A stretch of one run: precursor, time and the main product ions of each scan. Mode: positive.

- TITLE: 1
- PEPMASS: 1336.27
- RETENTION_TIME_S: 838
M/Z,intensity (%)
1010.613,33
1042.985,45
1059.473,39
1178.807,38
1187.790,34
1188.448,53
1189.187,39
1201.076,51
1253.924,51
1256.183,33
1276.482,37
1292.005,41
1317.885,100
1318.640,97

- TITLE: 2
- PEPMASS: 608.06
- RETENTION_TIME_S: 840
M/Z,intensity (%)
454.012,1
462.810,13
463.540,1
489.509,1
521.113,3
529.453,7
534.903,12
543.193,100
543.810,39
544.520,3
545.532,3
598.904,1

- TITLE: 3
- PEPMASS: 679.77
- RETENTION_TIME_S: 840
M/Z,intensity (%)
533.292,27
567.435,22
583.779,13
584.581,22
598.833,12
606.080,15
614.825,49
615.779,19
635.234,20
648.743,100
661.282,51
662.334,12
670.728,79
671.411,16

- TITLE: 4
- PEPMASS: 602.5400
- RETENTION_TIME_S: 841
M/Z,intensity (%)
341.172,29
404.251,27
469.321,28
483.302,32
528.388,25
537.204,100
537.898,43
543.696,23
570.357,20
573.630,25
580.495,62
584.372,30
585.483,29
593.403,32

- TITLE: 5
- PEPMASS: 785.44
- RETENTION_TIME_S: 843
M/Z,intensity (%)
300.234,2
327.263,3
352.191,12
355.145,25
396.297,2
413.337,21
414.294,2
431.152,8
469.227,1
497.245,100
654.376,1
767.362,6
768.677,1

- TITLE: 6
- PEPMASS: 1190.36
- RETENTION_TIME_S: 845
M/Z,intensity (%)
795.001,4
813.450,4
864.514,4
882.455,12
900.288,7
1025.305,5
1043.262,100
1045.497,7
1057.558,2
1061.516,28
1146.563,5
1171.074,4
1172.348,10
1173.465,2

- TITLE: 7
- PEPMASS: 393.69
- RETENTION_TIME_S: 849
M/Z,intensity (%)
131.998,1
151.033,1
289.177,100
290.225,7
327.165,2
355.171,5
357.442,2
361.393,2
370.350,25
374.937,3
375.686,5
384.204,88
384.863,42
386.078,1

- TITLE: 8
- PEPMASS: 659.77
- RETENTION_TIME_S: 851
M/Z,intensity (%)
513.058,46
572.311,19
585.526,62
586.310,22
594.632,59
599.433,25
615.232,100
616.390,43
623.866,25
627.459,25
629.438,21
641.253,57
642.003,43
651.394,27

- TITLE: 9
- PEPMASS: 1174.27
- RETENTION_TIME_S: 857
M/Z,intensity (%)
813.423,6
866.318,43
880.326,8
884.283,32
898.343,5
1027.593,40
1028.558,17
1044.377,17
1045.362,100
1046.371,9
1059.414,21
1130.419,6
1155.596,7
1156.436,27

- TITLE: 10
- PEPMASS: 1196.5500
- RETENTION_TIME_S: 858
M/Z,intensity (%)
527.397,4
565.361,6
692.444,18
878.441,6
879.461,12
951.447,6
967.509,5
1037.512,6
1069.513,100
1070.537,36
1152.532,35
1153.562,13
1178.571,17
1179.539,8

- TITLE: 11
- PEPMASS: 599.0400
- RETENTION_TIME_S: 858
M/Z,intensity (%)
453.791,6
512.352,1
520.523,5
525.297,1
534.349,100
535.521,3
536.219,2
537.473,1

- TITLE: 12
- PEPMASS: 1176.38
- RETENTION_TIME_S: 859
M/Z,intensity (%)
795.316,1
796.441,2
813.346,2
814.398,3
866.512,11
867.393,20
884.314,9
885.410,19
1028.369,5
1029.441,2
1045.575,27
1046.418,100
1157.368,4
1158.500,3

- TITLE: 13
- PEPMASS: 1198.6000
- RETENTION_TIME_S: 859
M/Z,intensity (%)
692.450,13
693.399,16
879.519,10
880.469,14
952.525,5
968.523,5
1069.731,23
1070.555,100
1071.549,33
1152.915,8
1153.582,39
1154.560,15
1179.547,25
1180.572,11

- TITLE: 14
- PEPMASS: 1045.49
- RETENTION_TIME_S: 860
M/Z,intensity (%)
555.260,16
588.432,7
605.254,10
777.338,14
783.209,7
795.366,29
848.364,23
849.353,6
866.323,41
1001.527,10
1009.415,6
1010.439,7
1027.366,61
1028.343,100

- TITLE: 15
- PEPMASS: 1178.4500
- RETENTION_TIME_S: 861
M/Z,intensity (%)
867.368,6
868.399,16
869.432,14
885.565,5
886.420,12
887.345,13
1029.460,2
1030.433,5
1031.402,3
1046.414,8
1047.392,35
1048.391,100
1159.376,5
1160.339,3

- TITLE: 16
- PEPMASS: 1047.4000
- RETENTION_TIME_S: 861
M/Z,intensity (%)
556.378,8
606.197,9
778.303,9
779.371,7
796.343,15
797.297,10
849.315,13
850.442,13
867.326,27
868.412,24
1002.425,12
1028.337,34
1029.350,100
1030.380,66

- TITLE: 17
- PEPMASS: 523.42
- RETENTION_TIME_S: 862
M/Z,intensity (%)
180.063,15
251.029,11
389.258,7
398.165,24
407.250,4
424.873,19
434.388,6
442.693,5
487.795,5
500.415,6
501.234,16
505.548,8
509.301,6
514.331,100

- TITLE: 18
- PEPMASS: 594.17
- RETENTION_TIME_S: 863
M/Z,intensity (%)
447.505,7
448.521,13
506.664,11
512.258,5
514.193,14
515.121,5
519.782,11
520.676,7
528.074,60
528.914,100
529.807,13
535.083,5
571.921,10
584.690,8

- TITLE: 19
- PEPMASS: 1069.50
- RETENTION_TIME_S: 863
M/Z,intensity (%)
483.393,12
527.290,30
565.347,45
566.425,12
624.358,18
642.462,21
751.423,26
879.477,38
880.539,28
951.491,14
1025.468,100
1026.519,63
1051.516,50
1052.548,34

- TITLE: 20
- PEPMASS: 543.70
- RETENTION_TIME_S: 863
M/Z,intensity (%)
295.858,7
298.791,10
300.826,6
332.043,11
447.531,8
455.227,10
499.555,5
500.214,7
507.465,5
512.398,44
525.281,8
526.497,7
534.468,100
535.567,16

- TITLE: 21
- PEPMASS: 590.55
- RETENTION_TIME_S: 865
M/Z,intensity (%)
327.253,18
445.261,19
447.506,41
465.261,13
471.575,13
497.520,33
516.776,27
525.077,21
525.793,100
526.574,27
546.417,27
550.568,24
571.020,29
572.647,56

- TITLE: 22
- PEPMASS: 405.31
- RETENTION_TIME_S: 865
M/Z,intensity (%)
200.854,7
250.191,9
271.045,34
271.797,59
287.148,6
298.891,33
311.724,41
320.718,84
329.658,13
385.162,11
390.144,28
390.810,26
393.882,7
399.222,100

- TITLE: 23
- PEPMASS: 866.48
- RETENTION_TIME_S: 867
M/Z,intensity (%)
312.285,5
441.243,7
555.203,21
573.377,2
670.481,3
694.556,2
712.284,7
777.282,24
778.416,4
795.309,100
821.923,3
838.240,3
848.296,73
849.312,40

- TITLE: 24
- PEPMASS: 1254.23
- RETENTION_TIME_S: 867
M/Z,intensity (%)
547.906,33
663.716,33
791.692,28
858.584,33
923.444,30
991.421,39
1009.363,100
1107.150,55
1136.318,40
1152.074,39
1164.679,30
1196.484,43
1209.326,81
1233.945,44

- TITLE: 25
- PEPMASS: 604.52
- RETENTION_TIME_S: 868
M/Z,intensity (%)
265.201,42
444.429,15
493.869,18
501.042,14
515.104,73
516.891,22
529.134,35
533.554,17
544.272,34
546.343,28
547.209,18
560.632,20
586.321,100
596.128,23

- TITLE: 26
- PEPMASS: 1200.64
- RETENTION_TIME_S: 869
M/Z,intensity (%)
693.421,13
694.387,12
695.389,10
880.416,7
881.492,16
1070.692,15
1071.670,56
1072.576,100
1073.533,20
1154.505,11
1155.548,49
1156.618,11
1181.545,26
1182.562,9

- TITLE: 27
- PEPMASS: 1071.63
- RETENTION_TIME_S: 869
M/Z,intensity (%)
527.262,15
528.259,16
565.326,19
566.448,18
625.366,12
643.520,11
665.390,9
752.409,16
879.467,10
880.481,36
1026.463,100
1027.537,19
1052.500,58
1053.582,12

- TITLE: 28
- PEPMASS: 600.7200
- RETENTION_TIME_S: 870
M/Z,intensity (%)
453.937,1
513.229,2
521.187,5
521.965,1
526.303,1
534.710,18
535.426,100
537.235,2
591.121,2

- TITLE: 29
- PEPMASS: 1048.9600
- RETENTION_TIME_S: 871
M/Z,intensity (%)
556.292,7
778.296,6
779.424,11
796.368,9
797.310,14
850.309,10
851.441,5
867.343,9
868.313,22
869.396,5
1003.490,12
1029.305,41
1030.353,100
1031.303,24

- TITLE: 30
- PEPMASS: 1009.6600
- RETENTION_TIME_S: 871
M/Z,intensity (%)
483.267,12
507.384,100
508.355,13
525.352,76
526.359,13
622.280,10
634.453,17
640.496,21
650.390,12
691.427,20
782.438,22
895.528,11
923.501,11
991.495,14

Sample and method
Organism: Okeania lorea
Acquired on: LTQ Advantage Max spectrometer
Study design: Cyanobacterial samples identified as Okeania lorea were analysed by LC-MS/MS for GNPS molecular networking.
Method: LTQ Advantage Max
Project: Cyanobacteria, Okeania lorea
Repository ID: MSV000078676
